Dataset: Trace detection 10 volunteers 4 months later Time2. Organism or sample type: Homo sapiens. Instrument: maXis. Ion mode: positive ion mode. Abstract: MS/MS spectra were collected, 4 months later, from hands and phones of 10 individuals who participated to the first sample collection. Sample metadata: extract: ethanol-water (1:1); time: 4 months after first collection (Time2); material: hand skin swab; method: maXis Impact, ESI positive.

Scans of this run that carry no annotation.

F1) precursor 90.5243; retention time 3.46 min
msms = [(88.0219, 1000), (79.0140, 761), (78.9968, 338), (88.0012, 317)]

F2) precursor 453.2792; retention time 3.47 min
msms = [(453.2807, 1000), (451.2624, 417), (435.2562, 133), (251.1272, 99), (262.1323, 95), (447.3253, 94), (157.0862, 89), (348.2006, 86), (194.0735, 85), (292.1794, 85), (97.0714, 84), (222.1422, 83), (451.3203, 83), (387.2009, 81), (429.1528, 81), (280.0442, 80), (268.1339, 79), (313.0704, 79), (395.1085, 78), (336.1736, 77), (365.1396, 77), (174.0174, 75), (395.2035, 74), (254.0911, 73), (279.1536, 73), (289.1494, 73), (135.0798, 72), (162.0665, 72)]

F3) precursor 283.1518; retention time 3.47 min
msms = [(283.1532, 1000), (265.1414, 416), (167.0448, 353), (276.1313, 323), (130.0889, 311), (167.0690, 286), (99.0798, 277), (279.1523, 277), (140.0635, 273), (200.0944, 260), (155.1144, 256), (221.0719, 256), (161.1507, 252), (195.0618, 252), (225.0915, 252), (187.0733, 248), (223.1296, 248), (139.0813, 244), (163.0358, 235), (221.1052, 235), (122.0255, 231), (125.0583, 231), (189.0849, 231), (266.1464, 227), (281.1944, 227), (118.9649, 219), (223.0984, 219), (109.0975, 214)]

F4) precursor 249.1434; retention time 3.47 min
msms = [(238.0925, 1000), (227.0767, 913), (216.1176, 864), (150.0674, 852), (105.0715, 840), (202.0529, 840), (231.0636, 827), (114.9658, 802), (164.0131, 802), (171.0400, 790), (198.0557, 778), (207.1600, 778), (172.0722, 765), (209.0836, 765), (240.0959, 765), (95.0816, 753), (145.0654, 741), (168.0830, 741), (244.9774, 741), (192.0273, 729), (216.0824, 716), (207.1022, 679), (209.0059, 679), (210.0580, 679), (167.0679, 667), (189.0439, 667), (105.0182, 654), (157.0114, 654)]

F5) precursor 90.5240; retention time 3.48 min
msms = [(88.0228, 1000), (79.0153, 780), (87.9994, 205), (80.1062, 81), (79.0994, 62)]

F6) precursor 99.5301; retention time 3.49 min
msms = [(97.0106, 1000), (88.0235, 571), (88.0050, 500), (79.0180, 464), (76.9320, 402), (82.9581, 286)]

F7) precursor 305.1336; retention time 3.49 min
msms = [(305.1357, 1000), (137.0585, 141), (95.0486, 125), (202.0642, 120), (121.1061, 106), (275.0806, 104), (105.0692, 101), (269.1647, 101), (303.1876, 100), (179.0388, 96), (274.1209, 95), (207.1371, 93), (217.0753, 92), (205.0770, 90), (261.0733, 90), (289.1663, 90), (243.1151, 89), (224.1042, 87), (189.1615, 84), (195.1063, 84), (265.0339, 84), (246.0720, 82), (287.1603, 81), (207.1027, 79), (167.1322, 78), (265.0728, 78), (107.0512, 76), (171.1571, 76)]

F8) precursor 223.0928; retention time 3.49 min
msms = [(201.0245, 1000), (204.0722, 829), (179.0095, 818), (179.1053, 761), (129.0038, 750), (114.0351, 738), (151.0515, 693), (187.1067, 693), (219.0267, 693), (176.1135, 659), (175.1166, 636), (159.1132, 613), (127.0537, 568), (175.0981, 557), (141.0947, 523), (169.1943, 523), (183.0071, 523), (180.1189, 500), (172.9689, 477), (205.1202, 477), (189.1123, 466), (110.1038, 454), (177.0868, 443), (215.0626, 432), (165.0496, 420), (189.0794, 409), (149.0889, 363), (176.1320, 307)]

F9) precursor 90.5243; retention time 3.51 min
msms = [(88.0203, 1000), (79.0153, 422), (89.0011, 255), (80.0208, 228), (88.0797, 224), (84.0147, 175), (87.9807, 61), (88.8997, 61)]

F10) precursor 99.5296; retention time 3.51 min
msms = [(97.0087, 1000), (88.0193, 845), (88.0048, 798), (82.9418, 631), (97.0283, 595), (88.0797, 274)]

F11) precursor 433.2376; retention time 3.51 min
msms = [(433.2380, 1000), (249.1533, 163), (418.1341, 145), (360.0652, 124), (272.1607, 123), (397.2319, 118), (163.0378, 115), (415.2220, 110), (228.1685, 109), (219.1358, 107), (394.6855, 107), (181.0425, 101), (163.1096, 100), (177.1716, 100), (207.0693, 100), (127.1143, 98), (209.0780, 98), (255.0533, 96), (147.1174, 95), (184.0749, 95), (259.7278, 95), (85.0706, 93), (158.0957, 93), (189.1616, 93), (211.1204, 93), (223.1341, 93), (83.0851, 92), (218.9944, 92)]

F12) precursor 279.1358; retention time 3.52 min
msms = [(211.0771, 1000), (223.0747, 471), (193.0823, 369), (183.0772, 335), (247.0784, 330), (277.1418, 330), (163.1096, 306), (235.0962, 301), (237.0933, 301), (260.1385, 296), (277.0986, 291), (185.9997, 286), (251.1157, 282), (145.0655, 277), (238.0963, 277), (133.9880, 272), (225.0852, 272), (170.1069, 267), (200.0832, 267), (209.0923, 267), (222.0978, 267), (262.1402, 262), (207.1085, 257), (135.0822, 248), (151.0729, 248), (109.0206, 243), (107.0504, 238), (151.1054, 238)]

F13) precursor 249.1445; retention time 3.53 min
msms = [(249.1460, 1000), (109.0601, 112), (242.1140, 102), (204.0524, 101), (235.0299, 101), (99.0423, 99), (238.1050, 99), (228.0815, 95), (183.0638, 91), (177.0499, 89), (183.1069, 89), (195.0481, 89), (227.0667, 89), (209.1068, 85), (187.0245, 82), (231.1364, 81), (141.9827, 78), (147.0113, 78), (174.0543, 78), (237.0620, 78), (158.9628, 77), (191.0414, 77), (198.0643, 77), (180.0470, 75), (193.1239, 75), (164.0387, 72), (233.1203, 68), (167.0706, 67)]

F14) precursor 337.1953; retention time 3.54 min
msms = [(335.1818, 1000), (316.0887, 572), (199.0458, 516), (229.0835, 500), (329.0779, 500), (292.1558, 492), (167.0758, 460), (142.0989, 452), (298.0876, 452), (304.1104, 445), (149.0647, 437), (202.1804, 437), (301.0984, 437), (194.9786, 429), (218.0942, 429), (277.1111, 429), (319.0573, 429), (335.1235, 429), (111.0813, 421), (175.0430, 421), (293.1704, 421), (319.1319, 421), (182.0500, 413), (316.1666, 413), (167.1118, 405), (191.0634, 397), (267.1476, 397), (321.1978, 397)]

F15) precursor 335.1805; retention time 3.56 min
msms = [(335.1809, 1000), (326.1671, 211), (249.1475, 140), (141.0876, 112), (247.0878, 110), (289.1360, 106), (297.2326, 104), (315.1411, 101), (333.1637, 101), (194.0431, 97), (225.9763, 95), (259.0451, 95), (325.1112, 94), (147.0812, 89), (182.0741, 89), (304.1068, 89), (130.1049, 88), (209.1183, 88), (267.2028, 88), (125.0940, 85), (299.1375, 82), (319.1710, 82), (107.0495, 80), (133.0980, 80), (293.1396, 80), (314.1385, 80), (139.0807, 79), (269.0865, 79)]

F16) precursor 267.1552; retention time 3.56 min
msms = [(267.1545, 1000), (163.0740, 292), (248.1380, 257), (214.0424, 214), (162.0616, 211), (221.0461, 205), (93.0703, 194), (173.0999, 191), (257.1140, 191), (226.0810, 188), (225.1125, 182), (181.0685, 176), (185.0780, 176), (208.1294, 176), (183.0961, 173), (221.0747, 173), (176.0608, 171), (218.1030, 171), (256.1130, 171), (225.0916, 168), (167.0680, 162), (95.0797, 159), (175.0719, 159), (191.0853, 159), (227.0786, 159), (109.0248, 156), (252.0744, 156), (254.0880, 156)]

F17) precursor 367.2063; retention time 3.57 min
msms = [(367.2087, 1000), (365.1919, 562), (221.1172, 242), (309.1602, 235), (328.1397, 228), (331.1951, 212), (365.2450, 199), (268.0721, 194), (365.1406, 194), (169.1039, 183), (349.1989, 181), (97.0773, 169), (327.1239, 162), (123.0456, 158), (177.0101, 156), (253.1309, 151), (263.1614, 151), (267.0564, 149), (228.0213, 147), (348.1006, 147), (137.0556, 142), (276.0786, 142), (326.1527, 142), (107.0801, 140), (165.0854, 138), (274.1475, 135), (315.0563, 135), (183.0233, 133)]

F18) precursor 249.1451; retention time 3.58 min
msms = [(249.1459, 1000), (162.9673, 83), (140.9836, 80), (140.0894, 76), (167.1117, 76), (196.0945, 74), (149.1011, 68), (206.9138, 64), (203.0755, 63), (156.1498, 61), (186.0498, 61), (219.0857, 61), (165.0726, 59), (109.0247, 58), (187.1142, 58), (188.1229, 58), (226.1079, 58), (240.1206, 58), (163.0664, 57), (123.0809, 55), (173.1208, 55), (127.0739, 53), (161.0623, 53), (231.1514, 53), (208.1035, 52), (247.1316, 50), (107.0492, 49), (166.0585, 47)]

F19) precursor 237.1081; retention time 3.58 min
msms = [(237.1101, 1000), (220.1268, 80), (160.0536, 70), (108.0916, 68), (158.0256, 67), (227.8710, 67), (178.1186, 64), (147.1150, 63), (193.0767, 61), (184.0317, 60), (176.0396, 56), (173.7892, 55), (219.0522, 53), (146.0980, 52), (157.1037, 52), (161.0926, 52), (191.0688, 52), (210.8284, 52), (139.0736, 51), (218.0529, 51), (183.0368, 49), (222.1156, 49), (167.0783, 47), (183.0879, 46), (165.1289, 45), (213.9696, 45), (171.0114, 44), (137.8161, 43)]

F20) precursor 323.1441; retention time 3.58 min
msms = [(323.1430, 1000), (321.1663, 293), (289.1528, 237), (301.0878, 235), (307.1929, 232), (260.1384, 204), (166.1175, 190), (185.0509, 187), (279.1258, 187), (287.1562, 182), (285.2337, 176), (144.0843, 173), (209.1499, 168), (321.1263, 165), (97.0282, 162), (175.1114, 162), (252.0712, 162), (319.8218, 162), (225.1254, 159), (242.0984, 159), (277.0746, 159), (306.2119, 159), (287.1326, 156), (147.0788, 154), (270.0896, 154), (283.2022, 154), (133.1025, 151), (251.1598, 151)]

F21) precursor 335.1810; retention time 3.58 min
msms = [(335.1840, 1000), (333.0672, 128), (267.0563, 105), (283.0833, 90), (319.1838, 90), (227.0906, 85), (82.0705, 81), (180.9908, 81), (95.0506, 80), (222.0800, 78), (243.1095, 76), (257.1171, 76), (95.0875, 75), (105.0693, 75), (292.1148, 73), (82.0236, 72), (308.0726, 72), (189.1424, 71), (234.1049, 71), (291.0002, 71), (216.1791, 70), (333.1264, 70), (223.1103, 68), (185.1267, 67), (235.1292, 67), (303.1253, 67), (214.0453, 66), (238.9809, 66)]

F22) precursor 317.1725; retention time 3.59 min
msms = [(107.0486, 1000), (133.0641, 334), (187.1084, 284), (108.0482, 178), (251.0421, 138), (154.0850, 134), (147.1077, 132), (268.0786, 132), (273.0643, 130), (275.1699, 130), (315.6606, 128), (176.0475, 123), (276.1049, 119), (240.0928, 114), (113.0977, 110), (161.0976, 110), (212.1134, 110), (280.1451, 110), (112.0862, 106), (151.0729, 105), (189.0359, 105), (297.2016, 105), (311.0630, 103), (125.0605, 101), (188.0000, 101), (134.0710, 99), (167.0731, 97), (145.1014, 95)]

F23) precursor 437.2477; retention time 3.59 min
msms = [(437.2521, 1000), (435.2346, 698), (435.2683, 353), (237.1072, 210), (235.0895, 164), (419.2556, 149), (420.2146, 144), (341.1547, 139), (377.1879, 139), (217.0813, 129), (286.1420, 127), (153.0872, 122), (210.1209, 122), (188.1038, 120), (121.0404, 119), (424.1214, 117), (207.0655, 115), (291.1530, 114), (134.0710, 112), (382.2279, 110), (207.0340, 108), (111.0750, 107), (153.0196, 107), (207.1113, 105), (213.1058, 105), (163.1106, 103), (215.1503, 103), (235.0559, 103)]

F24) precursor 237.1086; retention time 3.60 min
msms = [(237.1107, 1000), (168.0624, 35), (165.0343, 34), (214.0834, 33), (229.1135, 33), (182.1063, 33), (193.0929, 32), (195.0452, 32), (173.0789, 30), (227.0546, 30), (98.9709, 29), (151.0344, 29), (193.0132, 29), (215.0773, 29), (193.0463, 29), (188.0901, 28), (196.1028, 28), (85.0192, 28), (98.1036, 28), (125.8519, 28), (150.0406, 28), (219.1055, 27), (224.0924, 27), (91.0480, 26), (139.1488, 25), (206.0787, 25), (135.1539, 25), (195.0702, 24)]

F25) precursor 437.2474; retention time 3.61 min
msms = [(437.2484, 1000), (435.2357, 631), (347.1691, 157), (237.1083, 147), (232.1268, 136), (323.1727, 131), (208.0835, 128), (193.0519, 119), (409.0880, 113), (317.0737, 110), (221.0787, 109), (435.1484, 107), (246.1439, 106), (265.0915, 106), (331.1967, 101), (358.1644, 101), (144.0785, 99), (292.9999, 99), (134.9920, 96), (343.0468, 95), (383.2208, 95), (420.2146, 93), (99.0838, 92), (327.6676, 92), (419.2329, 92), (303.0422, 90), (400.1328, 90), (418.1259, 90)]

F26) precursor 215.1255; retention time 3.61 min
msms = [(151.0726, 1000), (123.0809, 782), (95.0848, 488), (155.1051, 391), (197.1145, 379), (141.0900, 351), (184.0965, 306), (170.0913, 282), (205.0742, 278), (109.1037, 274), (91.0537, 270), (110.1039, 262), (108.1040, 246), (171.1077, 246), (194.0708, 230), (137.0905, 226), (107.0842, 202), (156.1076, 202), (167.1040, 194), (169.0863, 194), (173.1155, 194), (105.0652, 181), (198.1819, 105), (197.2528, 81), (155.1690, 65), (150.1479, 56), (111.8756, 48), (173.8784, 40)]

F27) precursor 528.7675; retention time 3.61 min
msms = [(528.7693, 1000), (133.0888, 270), (526.2903, 183), (527.2437, 171), (287.0803, 169), (235.1780, 159), (521.7402, 142), (512.3275, 140), (95.0448, 138), (127.0111, 136), (185.0591, 134), (387.1815, 134), (435.3056, 134), (448.2351, 134), (267.1623, 132), (292.2271, 132), (203.1152, 130), (283.0230, 130), (440.1691, 130), (453.2505, 130), (137.1301, 128), (147.0378, 128), (225.0827, 128), (240.0990, 128), (518.3680, 128), (458.6987, 126), (460.1704, 126), (319.1571, 124)]

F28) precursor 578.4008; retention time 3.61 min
msms = [(578.4059, 1000), (335.1802, 358), (255.2075, 311), (209.0814, 300), (417.1450, 273), (560.3840, 229), (561.4119, 212), (195.0619, 207), (412.1408, 207), (91.0347, 196), (106.0405, 193), (146.0644, 190), (560.8885, 190), (339.1294, 185), (479.2515, 185), (311.1157, 182), (202.0785, 179), (336.1956, 179), (240.0682, 176), (173.1313, 174), (184.0695, 174), (245.1115, 171), (287.0853, 171), (343.0726, 165), (398.0931, 165), (178.0682, 160), (379.1881, 160), (453.2082, 160)]

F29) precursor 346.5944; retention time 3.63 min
msms = [(326.0875, 1000), (139.1160, 717), (293.2285, 642), (337.0905, 642), (231.1425, 633), (331.1681, 617), (155.1087, 608), (247.2163, 608), (160.1343, 583), (287.0960, 583), (135.0384, 550), (333.0468, 550), (221.1262, 542), (137.0953, 533), (182.0743, 525), (145.0992, 517), (185.0836, 517), (317.0591, 517), (151.0762, 508), (193.0797, 508), (221.0404, 500), (143.0067, 492), (201.0191, 492), (232.1725, 492), (335.0872, 492), (336.0791, 492), (95.0856, 483), (200.0524, 483)]

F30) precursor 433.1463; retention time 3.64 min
msms = [(287.0909, 1000), (245.0433, 608), (195.0277, 597), (171.1042, 570), (263.0535, 559), (219.0229, 527), (313.6733, 430), (398.1173, 403), (433.1504, 403), (353.0943, 392), (395.2673, 382), (430.3279, 376), (417.2722, 371), (165.0140, 366), (431.1862, 366), (228.1868, 360), (415.1312, 360), (325.1186, 344), (337.0978, 333), (431.3041, 328), (196.0306, 323), (266.1889, 323), (289.9964, 317), (413.1762, 317), (179.1003, 312), (249.1279, 312), (373.1815, 312), (251.1160, 306)]

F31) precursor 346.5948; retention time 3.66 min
msms = [(201.0067, 1000), (155.1089, 981), (171.1047, 935), (173.1155, 852), (287.0905, 778), (328.0824, 685), (223.0630, 667), (326.0847, 667), (241.0964, 648), (181.1195, 621), (161.0560, 611), (96.0936, 593), (101.0569, 574), (173.0799, 574), (274.0489, 574), (263.9791, 565), (277.0950, 565), (115.1069, 546), (196.1337, 546), (327.2214, 546), (95.0828, 537), (219.0182, 528), (111.0730, 519), (248.0839, 519), (206.1075, 509), (285.1904, 509), (309.7800, 509), (169.1170, 500)]

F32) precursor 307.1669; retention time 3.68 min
msms = [(307.1660, 1000), (107.0505, 506), (111.0457, 441), (187.1096, 421), (131.0493, 385), (199.0964, 326), (173.0954, 316), (159.0732, 280), (305.1747, 260), (184.1128, 240), (249.1287, 230), (209.1069, 224), (247.1849, 224), (267.0956, 224), (90.0689, 220), (287.1125, 220), (175.1089, 217), (305.1469, 211), (113.0978, 207), (137.0579, 207), (263.1195, 207), (260.0872, 204), (137.0929, 201), (108.0513, 191), (169.0780, 188), (177.1214, 188), (143.1054, 181), (233.1195, 181)]

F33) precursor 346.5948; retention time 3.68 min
msms = [(317.1076, 1000), (265.1411, 719), (305.0874, 595), (274.1772, 570), (110.1060, 562), (259.0730, 562), (113.0944, 554), (316.1985, 529), (326.0522, 529), (341.2358, 521), (344.6634, 521), (191.1322, 512), (206.1217, 504), (217.1078, 504), (315.0352, 504), (291.1837, 496), (324.0679, 496), (331.1897, 488), (95.0876, 479), (98.9787, 471), (151.0517, 471), (173.1444, 471), (268.0885, 471), (309.1147, 471), (99.0799, 455), (117.0925, 455), (207.0256, 455), (313.1643, 455)]

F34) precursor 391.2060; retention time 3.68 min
msms = [(391.2098, 1000), (389.2476, 428), (373.1946, 183), (231.1223, 146), (317.1099, 142), (125.0584, 130), (389.1727, 116), (389.1815, 116), (183.0961, 110), (335.2534, 109), (321.2295, 107), (279.1526, 91), (162.0692, 90), (225.0738, 90), (274.1170, 87), (157.0814, 86), (107.0812, 81), (217.0961, 81), (268.1341, 81), (196.0807, 80), (306.1754, 80), (295.0887, 79), (355.1015, 79), (375.1293, 79), (141.0877, 78), (241.0777, 78), (291.0513, 76), (334.0972, 76)]

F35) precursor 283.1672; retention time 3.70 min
msms = [(107.0482, 1000), (283.1649, 638), (133.0647, 359), (189.1261, 275), (95.0913, 237), (207.1343, 201), (239.1008, 198), (108.0150, 195), (199.0035, 186), (237.1108, 180), (238.1170, 180), (108.0521, 177), (265.0825, 177), (107.0718, 171), (167.0242, 171), (168.1114, 168), (241.0744, 165), (178.0893, 159), (195.0819, 159), (143.0803, 156), (163.1070, 156), (213.1232, 156), (269.0699, 156), (225.2258, 153), (240.1236, 153), (243.1151, 153), (245.1301, 153), (268.0067, 153)]

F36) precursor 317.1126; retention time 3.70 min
msms = [(317.1129, 1000), (107.0473, 484), (185.0590, 362), (115.0355, 310), (135.1145, 296), (238.0710, 296), (93.0702, 291), (149.0579, 291), (229.0863, 291), (246.0533, 286), (183.0006, 282), (98.9729, 277), (273.1432, 277), (275.0639, 272), (287.0819, 272), (297.1500, 272), (169.1167, 268), (204.0977, 268), (148.0797, 263), (189.0000, 263), (295.0915, 263), (176.0809, 258), (202.1519, 258), (203.1492, 258), (232.0751, 258), (240.9848, 258), (261.1054, 258), (121.1017, 253)]

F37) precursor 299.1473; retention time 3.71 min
msms = [(299.1476, 1000), (281.1478, 345), (211.0735, 298), (282.1559, 289), (167.1014, 205), (185.0860, 199), (271.1175, 197), (97.1008, 194), (193.0743, 194), (202.0953, 191), (213.0883, 188), (107.0162, 183), (150.1332, 183), (155.1020, 171), (273.1991, 171), (159.1107, 166), (165.0726, 166), (219.0061, 166), (263.1524, 166), (83.0832, 160), (253.1009, 160), (227.1055, 157), (292.1453, 157), (297.2427, 157), (99.0382, 155), (223.0716, 155), (237.1476, 155), (260.1287, 155)]

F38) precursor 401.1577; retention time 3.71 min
msms = [(167.0673, 1000), (399.1938, 809), (217.0872, 740), (383.1538, 740), (235.0696, 717), (347.2112, 607), (399.2386, 572), (276.0737, 509), (245.1392, 491), (279.0948, 428), (316.1203, 428), (171.1056, 422), (117.0730, 405), (386.8329, 405), (160.0787, 399), (237.1077, 399), (115.0512, 393), (121.0983, 393), (272.1540, 393), (390.2144, 393), (135.1192, 382), (137.0974, 376), (275.1995, 376), (157.0912, 364), (309.1003, 364), (187.0679, 353), (239.0577, 353), (127.0425, 347)]

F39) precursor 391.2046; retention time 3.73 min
msms = [(391.2089, 1000), (373.1859, 376), (245.1396, 278), (375.2504, 244), (371.1614, 228), (178.0893, 202), (217.1252, 202), (190.0796, 199), (166.0867, 197), (102.0676, 191), (341.1214, 191), (181.0477, 188), (173.0792, 183), (204.0949, 183), (217.0812, 183), (279.2354, 183), (171.0987, 180), (266.0944, 177), (365.2460, 177), (163.0765, 174), (248.0772, 174), (251.1240, 171), (288.1316, 171), (353.1985, 171), (99.0798, 169), (313.1584, 169), (356.2647, 169), (333.1819, 166)]

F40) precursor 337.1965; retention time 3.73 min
msms = [(337.1973, 1000), (335.1834, 442), (287.0902, 269), (276.1181, 180), (157.0887, 173), (305.0791, 173), (121.0667, 170), (141.0923, 170), (169.1658, 168), (165.0431, 165), (195.1424, 161), (317.1106, 161), (251.1131, 156), (85.0320, 153), (249.1253, 153), (161.0950, 148), (153.0877, 146), (180.0895, 146), (191.1210, 143), (77.0367, 141), (115.0405, 141), (164.0539, 141), (227.0905, 141), (275.0674, 141), (176.0316, 138), (206.1700, 138), (284.1993, 138), (256.1382, 136)]

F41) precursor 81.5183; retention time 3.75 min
msms = [(79.0154, 1000), (75.0083, 457)]

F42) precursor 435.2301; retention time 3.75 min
msms = [(433.2520, 1000), (417.2235, 992), (107.0472, 875), (375.2394, 695), (433.2137, 664), (377.1904, 625), (149.0639, 617), (380.7315, 609), (429.1572, 594), (283.1805, 586), (433.4723, 578), (342.0854, 523), (367.2077, 523), (189.1261, 516), (141.0475, 508), (349.1596, 500), (136.0718, 492), (167.0671, 492), (318.0945, 484), (138.0967, 477), (143.1089, 477), (308.2090, 477), (419.6861, 477), (307.1616, 469), (124.0810, 461), (268.1829, 461), (283.1034, 461), (366.1292, 461)]

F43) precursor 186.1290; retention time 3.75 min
msms = [(163.1173, 1000), (145.1083, 507), (186.1294, 502), (127.0954, 413), (181.1274, 408), (162.1350, 343), (75.1100, 333), (162.0438, 324), (143.9554, 291), (96.9832, 272), (161.9670, 272), (167.0294, 253), (146.9702, 249), (144.9608, 235), (127.9710, 230), (105.0652, 221), (107.0801, 221), (141.0498, 216), (149.0622, 216), (128.9745, 211), (81.0335, 207), (101.9592, 202), (141.1278, 202), (164.1228, 183), (125.0984, 174), (162.9724, 174), (110.8486, 169), (116.9676, 164)]

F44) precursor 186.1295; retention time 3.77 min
msms = [(163.1154, 1000), (186.1283, 730), (145.1032, 598), (117.9798, 471), (143.9595, 402), (175.0746, 376), (99.0799, 339), (153.0493, 339), (169.1152, 339), (143.0876, 307), (84.9587, 291), (181.1274, 291), (128.0901, 286), (143.9963, 281), (164.1116, 281), (127.9733, 275), (141.1208, 270), (167.1041, 270), (121.0733, 265), (125.0562, 259), (162.0073, 259), (121.0992, 249), (128.9474, 238), (127.1031, 233), (181.0123, 233), (119.9787, 228), (161.9716, 228), (174.0753, 222)]

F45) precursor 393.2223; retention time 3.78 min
msms = [(393.2237, 1000), (391.2039, 594), (245.1405, 233), (373.1841, 209), (186.0785, 175), (189.1140, 163), (187.0054, 134), (125.0616, 122), (170.0940, 121), (125.0918, 119), (163.1224, 119), (254.1071, 119), (284.1660, 119), (193.1211, 117), (251.1242, 116), (297.1508, 116), (162.0717, 114), (107.0843, 112), (243.0998, 112), (377.2260, 112), (110.0079, 111), (241.1210, 109), (356.2763, 109), (166.0561, 105), (356.1298, 105), (227.1289, 104), (333.2682, 104), (149.1011, 102)]

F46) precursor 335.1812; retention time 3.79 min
msms = [(335.1824, 1000), (167.0727, 155), (283.0701, 119), (165.0873, 118), (157.1263, 116), (183.9805, 109), (319.1401, 109), (171.0792, 95), (195.0736, 95), (290.1895, 95), (263.0550, 91), (333.2139, 91), (298.0946, 89), (333.2018, 89), (265.1508, 86), (161.1104, 85), (240.1054, 83), (267.1216, 82), (306.1685, 82), (318.1160, 82), (111.0835, 81), (137.0606, 81), (231.0941, 81), (242.0614, 81), (294.1936, 81), (319.0787, 81), (178.0762, 79), (295.1434, 79)]

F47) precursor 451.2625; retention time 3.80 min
msms = [(451.2636, 1000), (449.2497, 539), (449.2110, 228), (409.1288, 162), (431.2372, 140), (227.1276, 136), (293.1568, 127), (296.1382, 115), (435.2641, 115), (323.1228, 109), (388.0712, 109), (219.1242, 87), (245.1403, 85), (429.1574, 85), (440.7207, 83), (449.6746, 83), (265.1670, 80), (280.1078, 80), (293.1330, 80), (365.1552, 80), (107.9945, 79), (415.1567, 79), (421.2330, 79), (449.1375, 79), (89.0641, 78), (276.1335, 78), (325.7505, 78), (435.1523, 78)]

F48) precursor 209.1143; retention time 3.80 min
msms = [(107.0869, 1000), (135.1172, 832), (209.1118, 832), (163.1141, 768), (181.0833, 704), (105.0714, 688), (167.0398, 560), (201.0219, 560), (80.9923, 528), (173.0057, 528), (130.0822, 512), (151.1177, 448), (99.0403, 440), (186.0596, 440), (164.1152, 432), (133.1049, 416), (108.0834, 408), (167.1402, 408), (139.0714, 376), (191.1487, 376), (149.0597, 368), (155.1096, 360), (184.1290, 360), (196.0640, 360), (153.0862, 352), (167.0681, 344), (107.0493, 336), (117.0689, 328)]

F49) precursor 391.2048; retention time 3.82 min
msms = [(391.2097, 1000), (203.0898, 220), (237.1079, 172), (373.1965, 150), (389.1913, 142), (254.1134, 139), (181.0229, 137), (123.0854, 133), (389.2385, 131), (233.1285, 122), (171.1040, 120), (155.1089, 118), (167.0663, 118), (197.0787, 118), (313.1305, 118), (289.0751, 116), (345.2312, 115), (258.0818, 113), (376.6649, 113), (307.6676, 111), (340.9967, 111), (183.1378, 109), (227.1212, 109), (228.1596, 109), (268.2416, 109), (297.1571, 109), (357.1257, 109), (221.1053, 107)]

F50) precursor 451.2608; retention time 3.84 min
msms = [(451.2654, 1000), (449.2513, 895), (245.1380, 338), (335.1828, 265), (431.2204, 263), (432.2281, 196), (433.2464, 194), (261.1281, 185), (265.1301, 183), (111.0477, 166), (317.1296, 162), (227.0935, 157), (284.0753, 149), (251.8121, 147), (278.1349, 147), (255.0564, 144), (280.0942, 144), (319.1104, 144), (318.0944, 142), (123.0406, 140), (249.1568, 140), (287.0914, 140), (377.1863, 140), (223.0886, 138), (249.1036, 138), (322.2538, 136), (383.1116, 136), (184.1018, 134)]

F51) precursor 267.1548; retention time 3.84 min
msms = [(267.1561, 1000), (251.1935, 291), (182.0177, 202), (235.0895, 202), (192.0907, 190), (167.1014, 187), (99.0442, 179), (137.1347, 179), (220.1415, 179), (87.0405, 173), (119.0821, 173), (222.1571, 167), (243.0996, 167), (222.1037, 156), (121.1017, 153), (245.1239, 153), (109.0684, 144), (251.1209, 144), (265.0534, 144), (178.9989, 141), (213.0477, 141), (260.0550, 141), (153.0500, 138), (213.1610, 135), (231.1393, 135), (245.0959, 135), (95.0829, 133), (117.0645, 133)]
